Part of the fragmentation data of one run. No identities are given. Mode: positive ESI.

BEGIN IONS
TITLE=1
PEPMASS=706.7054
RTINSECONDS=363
560.319 100
561.343 38
398.177 33
399.177 6
562.273 6
686.238 5
380.156 4
381.178 4
687.292 3
689.211 2
688.290 2
366.085 2
END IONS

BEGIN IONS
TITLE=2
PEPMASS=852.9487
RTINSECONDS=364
706.470 100
707.403 42
398.169 25
708.413 14
560.300 7
399.184 6
380.203 4
833.285 3
561.394 3
850.530 3
END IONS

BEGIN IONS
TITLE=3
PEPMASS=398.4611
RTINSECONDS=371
327.135 100
253.028 62
380.166 56
382.090 48
157.024 47
126.112 45
197.046 33
383.111 31
129.057 30
211.167 29
159.102 28
142.029 27
153.803 20
328.145 18
271.034 17
286.084 17
225.017 16
341.025 16
END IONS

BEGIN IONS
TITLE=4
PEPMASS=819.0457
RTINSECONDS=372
704.448 100
705.429 41
706.440 20
560.325 9
561.383 4
707.447 4
558.321 2
398.182 2
704.794 2
816.470 2
END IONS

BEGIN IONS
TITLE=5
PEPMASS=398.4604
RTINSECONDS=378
327.154 100
380.241 81
382.113 66
378.934 52
253.038 52
156.994 51
158.990 47
383.127 45
143.013 37
187.031 31
129.000 30
380.995 28
381.254 28
370.989 25
197.058 24
168.992 23
378.062 22
396.140 22
END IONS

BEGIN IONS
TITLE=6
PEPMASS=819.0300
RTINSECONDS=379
704.446 100
705.417 38
706.420 19
560.332 8
672.509 7
774.489 7
558.298 5
707.414 4
561.335 4
775.538 3
398.149 3
673.493 3
426.173 3
559.329 2
630.346 2
END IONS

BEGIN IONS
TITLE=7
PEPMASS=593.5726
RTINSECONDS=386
302.956 100
464.057 98
575.186 97
478.014 76
482.050 73
573.199 59
576.178 56
574.216 48
261.943 38
433.090 37
432.045 34
479.045 27
417.909 22
556.224 19
462.963 18
271.020 18
252.932 17
559.064 16
END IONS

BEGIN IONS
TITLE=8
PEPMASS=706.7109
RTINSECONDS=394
560.341 100
398.175 35
561.310 30
687.198 11
686.150 9
689.281 6
562.295 6
399.173 6
688.209 4
670.260 3
644.251 3
576.095 3
366.089 3
686.305 3
671.210 3
380.148 2
END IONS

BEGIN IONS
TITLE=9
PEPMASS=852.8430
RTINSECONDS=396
706.441 100
707.437 32
398.202 17
708.445 11
833.204 6
832.209 6
834.300 6
380.237 6
399.131 4
822.333 4
678.104 4
560.337 4
832.482 4
814.280 3
561.321 3
430.088 3
791.163 3
707.012 3
END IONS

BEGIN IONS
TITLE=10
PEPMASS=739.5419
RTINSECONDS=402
721.370 100
593.278 31
579.200 26
271.084 25
253.060 23
663.322 23
413.144 20
722.389 18
431.139 13
575.242 11
395.053 7
594.290 7
577.276 6
722.101 6
719.107 6
429.129 5
676.455 5
719.477 4
END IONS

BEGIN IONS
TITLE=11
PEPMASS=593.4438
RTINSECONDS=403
575.259 100
433.018 38
271.075 32
576.188 27
253.084 21
559.068 13
517.180 12
573.276 10
574.199 9
433.984 7
560.052 6
518.211 5
531.196 5
573.030 5
395.036 5
425.334 4
561.086 4
499.929 4
END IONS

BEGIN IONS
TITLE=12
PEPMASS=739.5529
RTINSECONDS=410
719.357 100
721.353 73
720.386 49
411.116 33
591.270 19
593.257 18
722.069 14
676.389 13
707.709 12
429.175 11
577.195 11
393.118 11
677.314 10
413.074 9
576.212 9
607.037 8
702.181 8
663.376 8
END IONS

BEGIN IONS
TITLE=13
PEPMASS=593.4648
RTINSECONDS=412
575.199 100
576.204 44
574.226 33
573.064 33
557.099 14
534.184 13
253.073 13
499.397 13
271.071 12
533.091 11
532.140 10
531.310 9
559.020 9
573.241 9
433.010 8
410.942 8
300.818 8
434.955 8
END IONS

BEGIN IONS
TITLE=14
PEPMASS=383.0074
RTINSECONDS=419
150.986 100
363.116 36
364.920 27
226.981 12
239.018 12
364.251 11
238.105 11
201.003 11
311.047 11
252.945 11
208.985 9
254.939 9
355.951 7
222.959 7
159.053 7
321.212 6
157.169 6
320.965 6
END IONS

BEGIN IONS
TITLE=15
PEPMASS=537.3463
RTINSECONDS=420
518.094 100
519.095 97
517.130 83
404.926 64
490.959 49
519.966 36
405.821 35
476.090 35
494.042 33
474.999 30
418.991 27
192.834 26
395.877 25
500.172 24
348.868 23
436.151 23
425.973 22
457.178 21
END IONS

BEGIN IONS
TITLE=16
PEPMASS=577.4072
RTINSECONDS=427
377.970 100
379.009 60
376.989 19
557.078 13
558.125 11
559.059 11
560.126 8
242.899 7
517.154 5
404.993 5
379.995 4
362.005 4
543.046 3
515.140 3
243.959 3
360.904 3
420.914 3
394.903 2
END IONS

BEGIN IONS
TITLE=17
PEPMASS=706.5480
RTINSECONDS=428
560.343 100
398.159 37
561.298 36
687.187 20
686.103 17
689.145 14
688.215 11
562.265 9
674.163 7
524.938 7
626.131 6
397.025 6
645.257 6
412.989 6
592.058 6
365.047 6
628.325 5
671.128 5
END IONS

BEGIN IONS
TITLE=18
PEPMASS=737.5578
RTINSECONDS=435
429.163 100
591.280 87
411.129 42
719.327 32
693.026 28
717.012 27
430.144 23
694.966 22
718.051 20
592.274 18
693.974 13
381.099 9
717.395 9
412.035 9
393.106 8
375.108 7
718.426 7
677.259 6
END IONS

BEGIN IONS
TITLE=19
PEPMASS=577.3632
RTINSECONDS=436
377.977 100
557.114 87
558.081 63
559.058 50
560.238 46
378.949 45
444.822 36
546.009 34
543.052 30
424.861 28
413.146 27
533.230 23
517.132 22
380.946 21
376.977 20
514.932 20
517.985 19
395.153 19
END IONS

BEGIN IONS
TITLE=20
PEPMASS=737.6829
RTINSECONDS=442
377.975 100
719.275 69
429.127 57
378.940 41
720.385 35
717.332 31
591.256 26
376.986 26
242.923 24
718.345 23
717.039 19
411.127 17
701.426 16
720.001 15
592.268 14
719.461 14
379.995 14
555.036 9
END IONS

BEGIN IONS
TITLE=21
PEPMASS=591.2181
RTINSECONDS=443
572.202 100
571.035 100
573.050 97
574.240 75
571.335 73
555.194 72
532.046 53
247.044 40
436.934 39
547.143 34
573.211 34
529.053 33
291.986 33
407.943 32
381.020 32
571.840 32
545.155 31
442.922 30
END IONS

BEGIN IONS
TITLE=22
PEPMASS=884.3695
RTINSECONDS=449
864.344 100
865.232 90
866.287 65
429.092 35
766.403 31
865.480 28
824.347 22
863.086 22
591.305 20
630.069 18
467.080 17
632.160 17
852.404 17
848.288 16
822.533 14
631.186 14
823.463 14
802.355 14
END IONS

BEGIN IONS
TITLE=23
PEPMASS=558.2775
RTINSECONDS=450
306.921 100
307.922 85
540.155 80
539.174 78
540.995 73
538.157 58
488.028 56
281.037 51
526.115 37
527.024 32
512.057 32
513.116 28
305.980 26
323.930 24
520.977 24
499.246 22
467.985 22
428.834 21
END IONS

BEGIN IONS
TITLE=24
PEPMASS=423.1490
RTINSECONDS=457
361.099 100
405.126 49
368.998 26
403.024 22
294.995 17
284.995 14
406.030 13
387.133 12
363.070 10
364.940 9
350.949 9
145.003 8
299.142 8
404.414 8
404.088 8
243.033 8
362.104 8
203.110 7
END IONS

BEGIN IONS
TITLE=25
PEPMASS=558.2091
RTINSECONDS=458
319.903 100
539.199 63
541.303 42
494.027 40
541.061 40
457.034 31
540.068 27
273.840 25
512.052 24
526.070 23
228.015 22
320.940 22
274.991 21
275.970 21
235.898 18
538.833 18
514.187 17
264.936 16
END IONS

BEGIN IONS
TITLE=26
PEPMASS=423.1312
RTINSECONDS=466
405.074 100
361.048 76
406.075 39
377.098 39
364.127 38
403.028 29
406.278 25
235.115 25
242.866 24
403.936 23
283.898 21
298.983 20
378.094 20
186.880 18
339.149 18
379.085 17
309.119 16
363.043 15
END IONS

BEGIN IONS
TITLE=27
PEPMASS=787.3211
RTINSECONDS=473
404.859 100
767.286 45
769.339 23
768.079 12
405.873 10
768.330 8
756.126 8
750.427 7
617.931 7
755.301 6
740.323 6
512.791 6
551.103 6
743.515 6
658.666 6
723.217 6
768.535 5
728.361 5
END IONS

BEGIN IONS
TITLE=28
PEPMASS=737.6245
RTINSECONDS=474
718.283 100
717.141 68
719.295 67
720.107 44
677.364 35
429.083 27
591.300 25
699.134 24
692.190 22
720.399 21
437.007 20
619.266 19
656.392 16
678.084 16
411.062 15
603.112 15
621.165 15
555.089 14
END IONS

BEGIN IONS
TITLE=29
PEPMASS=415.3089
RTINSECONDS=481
119.045 100
294.957 17
133.016 13
396.968 11
276.907 10
258.903 6
247.012 5
117.017 5
126.940 5
120.110 4
150.926 3
295.983 3
278.927 3
END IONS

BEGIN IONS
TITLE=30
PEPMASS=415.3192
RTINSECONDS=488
119.068 100
294.938 17
133.050 14
246.909 10
397.065 10
276.928 9
120.086 7
279.021 5
127.011 5
116.988 4
258.877 3
294.282 2
END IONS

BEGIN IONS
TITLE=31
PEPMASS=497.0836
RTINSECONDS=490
414.970 100
477.137 70
415.997 68
416.942 47
478.129 45
436.931 43
470.934 38
350.979 35
435.165 30
434.162 27
480.192 25
483.085 25
378.851 20
285.876 19
286.990 18
334.897 17
263.022 17
418.061 16
END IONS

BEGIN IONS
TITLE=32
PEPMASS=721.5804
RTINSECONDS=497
703.360 100
702.393 92
687.359 84
704.362 79
701.211 71
686.328 59
687.024 53
659.289 49
660.263 43
659.062 31
393.005 23
657.347 22
691.283 21
568.928 21
685.298 21
692.323 21
677.315 21
627.589 19
END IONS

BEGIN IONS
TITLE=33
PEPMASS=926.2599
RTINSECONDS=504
847.673 100
865.700 52
848.646 47
866.687 31
653.347 20
849.692 12
593.350 7
654.392 6
576.322 6
830.683 5
277.057 5
575.395 5
774.662 4
559.297 4
867.623 4
558.400 3
773.581 3
764.649 3
END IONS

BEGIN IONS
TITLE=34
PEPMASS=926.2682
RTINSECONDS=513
847.696 100
905.452 63
907.462 59
906.571 54
865.733 48
848.697 44
906.189 43
908.341 35
845.521 35
528.120 34
526.025 32
866.680 31
766.474 29
508.023 28
494.177 28
864.403 24
846.694 23
846.425 23
END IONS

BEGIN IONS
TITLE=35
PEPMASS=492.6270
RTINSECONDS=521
474.181 100
456.153 47
475.169 30
457.141 17
257.903 7
476.155 5
438.065 4
217.881 4
249.960 4
276.002 3
293.997 3
473.090 3
300.010 3
232.138 2
END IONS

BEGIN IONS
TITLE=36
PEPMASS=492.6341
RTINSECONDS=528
474.179 100
456.172 39
475.185 31
457.168 15
473.080 12
476.107 12
367.154 10
460.966 7
393.087 5
438.139 4
217.905 4
395.037 4
235.874 3
191.952 3
411.209 3
466.959 3
275.998 3
460.177 3
END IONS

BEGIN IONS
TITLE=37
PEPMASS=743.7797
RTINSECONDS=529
713.378 100
569.200 70
714.335 42
539.159 41
394.973 20
570.142 20
551.156 18
683.329 16
725.342 15
540.146 12
541.172 11
695.369 10
684.342 10
513.149 10
565.173 9
509.093 9
715.347 8
620.189 8
END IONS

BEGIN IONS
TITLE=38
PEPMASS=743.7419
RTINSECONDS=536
713.339 100
569.184 75
714.327 40
539.084 29
726.312 21
725.442 19
394.921 16
683.358 15
698.237 14
551.093 13
723.236 13
570.162 12
495.090 12
681.248 12
540.092 11
541.105 11
509.146 10
513.205 10
END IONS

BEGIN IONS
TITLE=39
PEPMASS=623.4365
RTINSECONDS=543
423.032 100
569.180 71
495.127 49
551.117 45
368.982 32
477.108 25
424.066 16
552.128 15
440.999 15
570.085 8
478.020 5
496.183 5
294.933 4
350.969 4
405.044 4
604.303 4
621.402 4
501.211 4
END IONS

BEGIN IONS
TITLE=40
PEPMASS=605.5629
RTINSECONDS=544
545.138 100
546.153 31
587.229 22
585.220 20
543.201 17
586.199 16
442.969 13
547.164 9
382.993 9
406.942 6
588.156 6
331.007 5
403.036 5
492.109 5
529.131 5
381.076 5
568.085 4
544.082 4
END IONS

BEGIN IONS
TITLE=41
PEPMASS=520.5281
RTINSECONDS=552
502.209 100
183.950 31
503.188 28
485.988 4
501.208 2
504.181 2
487.915 2
458.138 2
END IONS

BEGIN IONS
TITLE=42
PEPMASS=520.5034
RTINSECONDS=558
502.184 100
183.984 46
503.152 36
436.888 33
438.122 27
436.022 25
486.010 22
418.956 19
500.098 16
437.108 16
458.064 15
417.961 14
435.025 14
421.002 13
501.162 12
459.057 11
489.210 11
482.100 11
END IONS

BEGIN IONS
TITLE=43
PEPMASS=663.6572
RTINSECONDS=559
646.215 100
645.247 95
618.230 28
628.261 27
627.247 12
600.211 11
619.140 11
647.263 10
629.202 8
601.161 6
643.210 6
644.328 6
646.987 5
645.630 5
316.940 4
603.142 3
607.276 3
436.915 3
END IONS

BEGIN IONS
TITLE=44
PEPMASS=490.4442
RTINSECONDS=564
472.171 100
454.167 77
455.143 30
473.144 25
436.165 20
437.140 7
256.004 6
291.978 4
316.022 3
229.990 3
298.038 3
273.940 2
END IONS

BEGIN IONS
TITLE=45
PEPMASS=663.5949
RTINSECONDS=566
646.273 100
645.447 70
645.114 55
619.313 54
601.159 50
644.241 49
643.314 44
647.089 42
607.291 38
585.166 30
603.267 27
647.310 25
618.257 23
491.108 23
602.331 23
629.217 22
350.940 21
330.053 21
END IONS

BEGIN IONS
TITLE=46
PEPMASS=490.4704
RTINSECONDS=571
472.165 100
454.133 91
473.150 31
455.139 29
436.132 16
437.159 10
291.968 8
256.019 4
315.910 4
297.979 2
248.026 2
229.961 2
END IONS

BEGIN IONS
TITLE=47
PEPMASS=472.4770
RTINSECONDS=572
454.159 100
455.136 29
316.001 15
273.965 4
342.069 3
END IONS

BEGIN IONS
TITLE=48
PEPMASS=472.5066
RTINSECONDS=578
454.126 100
455.118 31
315.998 10
273.988 4
342.001 3
316.947 2
END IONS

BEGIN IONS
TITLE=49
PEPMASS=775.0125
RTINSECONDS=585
743.306 100
742.320 80
415.960 42
744.319 42
745.302 36
609.155 34
713.327 31
610.193 26
414.024 20
412.967 17
755.318 13
384.010 12
569.122 12
714.307 11
725.340 11
539.059 11
599.197 10
611.178 10
END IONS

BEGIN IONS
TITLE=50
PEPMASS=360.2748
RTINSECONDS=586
342.036 100
332.066 29
175.112 18
343.037 17
177.111 8
333.030 7
185.989 6
170.025 4
205.072 3
130.010 3
187.064 2
156.008 2
END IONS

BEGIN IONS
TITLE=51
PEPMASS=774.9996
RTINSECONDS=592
742.309 100
743.286 83
609.165 42
415.944 38
744.322 31
610.089 25
745.271 24
412.982 19
713.313 18
755.380 14
414.016 14
415.007 12
754.399 10
717.331 10
725.284 10
383.946 8
757.371 8
598.163 8
END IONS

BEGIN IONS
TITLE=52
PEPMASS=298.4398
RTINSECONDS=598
278.123 100
254.959 66
121.053 48
281.022 23
183.084 22
279.065 11
165.110 7
191.081 4
270.324 4
END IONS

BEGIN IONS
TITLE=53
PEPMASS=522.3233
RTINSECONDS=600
504.220 100
183.975 45
502.190 40
503.257 30
462.134 29
505.329 28
460.976 24
505.090 23
408.111 22
476.113 20
341.267 19
377.984 16
451.138 15
378.978 14
304.938 13
349.053 13
340.994 12
425.144 11
END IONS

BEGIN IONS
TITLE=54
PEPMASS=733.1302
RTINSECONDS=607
333.012 100
334.986 98
331.980 35
333.981 23
671.293 21
611.247 14
391.974 12
393.047 11
610.264 11
499.127 10
498.074 8
730.569 8
712.437 8
394.961 8
222.892 7
242.919 7
393.943 7
670.319 7
END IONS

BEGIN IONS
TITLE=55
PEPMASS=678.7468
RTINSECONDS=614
661.366 100
291.091 24
662.332 18
535.193 11
335.102 9
573.333 4
247.107 4
255.019 4
308.994 4
640.360 4
317.106 4
235.025 4
617.246 3
658.468 3
639.946 3
336.043 3
425.139 3
278.987 3
END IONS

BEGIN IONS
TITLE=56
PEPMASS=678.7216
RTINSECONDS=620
661.335 100
649.329 62
510.236 29
592.255 28
662.371 24
650.322 20
595.304 18
511.260 17
512.118 17
578.244 15
291.089 15
514.067 13
640.388 13
658.357 11
659.383 10
641.374 10
594.137 10
593.265 9
END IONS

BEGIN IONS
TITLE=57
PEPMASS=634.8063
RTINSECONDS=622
617.294 100
618.277 18
291.073 10
335.022 10
491.099 9
573.304 5
615.329 4
616.205 3
292.108 3
614.383 3
220.937 2
361.065 2
572.385 2
359.031 2
402.853 2
403.052 2
616.401 2
247.029 2
END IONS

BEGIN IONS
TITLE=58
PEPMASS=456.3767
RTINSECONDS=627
438.071 100
439.082 31
231.116 23
293.992 7
420.064 5
291.955 4
217.061 3
287.086 3
420.987 3
327.977 3
232.071 2
339.983 2
248.035 2
229.140 2
169.921 2
END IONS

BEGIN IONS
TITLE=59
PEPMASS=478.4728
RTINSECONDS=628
191.901 100
353.936 70
460.079 49
355.948 43
247.900 33
217.886 32
269.906 27
335.923 23
246.891 21
354.997 19
311.953 18
337.990 18
259.886 18
297.981 17
271.995 17
285.902 15
458.162 13
231.947 12
END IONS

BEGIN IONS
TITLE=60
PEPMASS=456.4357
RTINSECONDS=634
438.102 100
439.054 22
231.148 20
294.005 7
420.097 5
291.949 5
385.963 4
217.073 4
400.033 3
343.947 3
232.139 3
175.091 3
287.093 3
276.002 2
382.118 2
396.093 2
340.025 2
229.131 2
END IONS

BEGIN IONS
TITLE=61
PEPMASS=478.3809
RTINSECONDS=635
191.926 100
353.941 83
460.099 58
217.883 39
355.973 38
269.943 36
335.971 34
247.923 23
246.922 22
311.927 20
285.918 19
259.945 18
337.979 17
271.941 17
461.122 15
297.920 14
243.955 14
327.939 14
END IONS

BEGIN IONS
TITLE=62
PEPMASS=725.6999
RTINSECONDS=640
435.146 100
695.432 78
423.146 44
453.118 32
405.116 26
707.498 15
677.364 11
436.129 10
696.382 10
694.413 8
677.082 6
417.207 6
265.088 4
454.194 4
706.993 3
406.094 3
337.111 3
706.477 3
END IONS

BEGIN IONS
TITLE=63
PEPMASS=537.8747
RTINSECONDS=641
314.029 100
519.188 64
520.209 52
455.965 51
478.234 34
481.584 34
457.111 32
324.316 31
531.334 30
456.132 30
409.229 30
325.053 30
438.888 28
518.179 28
315.017 28
453.335 25
259.035 25
456.773 23
END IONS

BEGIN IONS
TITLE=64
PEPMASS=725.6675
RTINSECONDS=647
435.142 100
453.160 37
417.148 29
705.488 25
695.434 25
405.176 22
436.118 20
423.139 18
706.352 13
707.465 11
454.155 9
418.177 9
694.978 7
399.224 7
377.127 7
253.083 6
641.357 6
677.336 6
END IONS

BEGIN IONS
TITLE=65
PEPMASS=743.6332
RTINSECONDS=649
435.167 100
453.168 83
723.364 27
436.153 23
695.396 23
423.165 16
454.116 15
705.290 15
711.379 14
417.172 14
451.184 13
469.111 10
405.140 10
706.464 9
724.197 8
722.327 8
277.064 7
433.118 7
END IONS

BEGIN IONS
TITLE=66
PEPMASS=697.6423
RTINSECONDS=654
435.134 100
453.154 45
679.461 24
405.186 19
423.119 14
417.161 14
436.118 12
454.128 9
661.500 9
667.322 9
251.044 6
649.263 5
393.081 4
265.095 4
277.092 4
263.008 4
680.150 4
399.149 4
END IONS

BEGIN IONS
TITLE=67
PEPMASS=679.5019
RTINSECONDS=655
435.118 100
661.418 60
417.116 50
399.148 20
405.139 15
377.048 14
453.117 13
643.433 11
662.412 10
418.103 9
359.140 7
389.195 7
295.088 6
603.392 6
436.094 6
237.028 5
269.062 5
267.105 5
END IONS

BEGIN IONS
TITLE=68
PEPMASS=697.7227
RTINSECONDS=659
435.134 100
453.164 62
417.147 21
679.424 20
436.158 16
405.125 14
454.161 14
667.273 9
661.507 7
423.071 7
251.095 5
680.565 4
409.160 4
315.052 4
399.158 4
265.065 4
678.459 4
678.966 4
END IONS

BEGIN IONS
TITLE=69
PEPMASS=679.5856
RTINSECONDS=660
435.140 100
417.107 65
661.442 55
399.111 18
662.286 17
405.198 16
453.138 14
436.192 10
643.463 10
603.376 9
269.042 8
423.152 7
295.133 7
418.135 7
265.042 6
249.063 6
281.039 6
359.073 6
END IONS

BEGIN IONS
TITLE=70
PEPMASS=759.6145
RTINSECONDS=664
435.147 100
679.394 50
661.435 21
409.168 17
417.180 17
453.159 16
251.063 7
436.121 7
678.603 6
643.510 6
405.152 6
399.161 5
276.999 4
680.379 4
423.143 4
341.102 4
393.113 3
419.208 3
END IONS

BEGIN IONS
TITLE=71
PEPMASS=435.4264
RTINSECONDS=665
251.047 100
277.071 72
417.104 69
405.125 62
393.135 48
406.185 22
399.175 22
305.090 22
418.122 21
249.025 18
291.109 16
209.006 15
332.997 14
194.987 14
265.082 13
351.041 13
365.166 12
263.045 12
END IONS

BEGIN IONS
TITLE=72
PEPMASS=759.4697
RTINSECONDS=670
435.142 100
679.413 42
453.140 26
409.124 15
661.235 12
417.156 12
405.118 11
661.437 10
740.398 8
423.109 8
739.391 7
251.055 6
643.478 6
741.343 6
678.656 6
738.524 5
277.015 5
341.184 5
END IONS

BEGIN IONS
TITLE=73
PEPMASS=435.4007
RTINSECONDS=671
417.097 100
405.152 72
251.060 70
393.070 67
277.074 64
194.959 42
399.148 29
263.072 23
264.025 21
406.158 21
278.056 20
248.965 20
418.054 20
305.071 20
291.005 19
415.017 18
265.144 17
302.969 17
END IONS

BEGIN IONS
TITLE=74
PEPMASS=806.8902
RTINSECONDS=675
645.293 100
384.020 96
545.190 39
646.261 31
385.001 24
266.002 13
546.179 10
401.993 7
284.049 5
647.243 5
386.009 5
244.023 3
267.044 3
547.168 2
END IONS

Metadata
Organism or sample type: Fungi
Acquired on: amaZon X
Preparation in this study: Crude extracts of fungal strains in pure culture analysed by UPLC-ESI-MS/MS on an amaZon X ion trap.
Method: UPLC-ESI-MS/MS, amaZon X
Material: crude extract of pure fungal culture
Setting: root endosphere isolate
Project: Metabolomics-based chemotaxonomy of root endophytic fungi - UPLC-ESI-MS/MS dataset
